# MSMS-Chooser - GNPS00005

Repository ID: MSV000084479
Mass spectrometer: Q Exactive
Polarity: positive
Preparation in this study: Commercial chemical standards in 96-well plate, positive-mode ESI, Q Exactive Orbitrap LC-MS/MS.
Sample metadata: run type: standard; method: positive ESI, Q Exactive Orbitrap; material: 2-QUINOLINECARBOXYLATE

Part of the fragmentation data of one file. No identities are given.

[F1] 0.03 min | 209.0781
tall, 50-100%:
209.0788
short, 0-15%:
57.0707 193.1225 84.9604 123.0809 92.9530 135.0806 149.0589 126.1280 145.1012 88.9293 135.1224 132.9884 72.0817 72.9489 62.8882 54.9035

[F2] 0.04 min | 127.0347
tall, 50-100%:
113.0194
medium, 15-50%:
127.0349 99.0038
short, 0-15%:
116.9723 57.9357 97.0082 111.0237 113.9641 109.0653 81.0706

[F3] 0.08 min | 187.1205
tall, 50-100%:
146.0603
medium, 15-50%:
174.0552 175.0015 84.9604 187.1208
short, 0-15%:
176.9809 56.9657 102.9708 70.0660 177.0436 176.9393 177.0073 156.9419

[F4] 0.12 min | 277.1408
tall, 50-100%:
277.1413
short, 0-15%:
262.9292 235.1701 221.1176 239.7880 141.9834 115.0809 267.8734 138.1767

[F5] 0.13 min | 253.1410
tall, 50-100%:
253.1412
medium, 15-50%:
123.0420
short, 0-15%:
224.9398 195.0995 84.9604 228.9621 225.2225 244.8484 172.8687 191.9903 145.1519 118.9210 166.0981 52.9143 63.9104

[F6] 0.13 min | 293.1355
tall, 50-100%:
293.1362
short, 0-15%:
275.1257 235.0957 153.8337 265.9951 163.0734 66.8900 289.8600 156.8971 123.1170 59.0454 202.1078

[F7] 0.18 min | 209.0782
tall, 50-100%:
209.0788
short, 0-15%:
149.0596 153.0915 191.0680 151.0756 84.9604 123.0808 149.0958 57.0708 191.1068 121.0626 121.1015 86.0970 126.1280 101.9345 201.2280 85.9845 57.9153

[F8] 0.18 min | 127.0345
tall, 50-100%:
113.0194
medium, 15-50%:
127.0349 99.0039
short, 0-15%:
97.0082 113.9642 111.0238 81.0706 116.9723 72.9379

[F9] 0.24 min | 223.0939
tall, 50-100%:
223.0944
short, 0-15%:
84.9605 113.9643 221.1874 130.0190 107.9357 162.8974 100.9644

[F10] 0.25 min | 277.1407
tall, 50-100%:
277.1413
medium, 15-50%:
262.9293
short, 0-15%:
84.0815 80.0842 144.8785

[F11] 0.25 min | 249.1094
tall, 50-100%:
249.1099
short, 0-15%:
203.1049 84.9605 238.9162 121.0936 82.9819 89.0218 139.1026 84.9777

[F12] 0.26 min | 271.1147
tall, 50-100%:
271.1152 123.0423 197.0794
medium, 15-50%:
260.9335 186.2224 84.9606 125.0213 217.8222 85.1022 155.1897 102.8663 57.0708
short, 0-15%:
51.9658
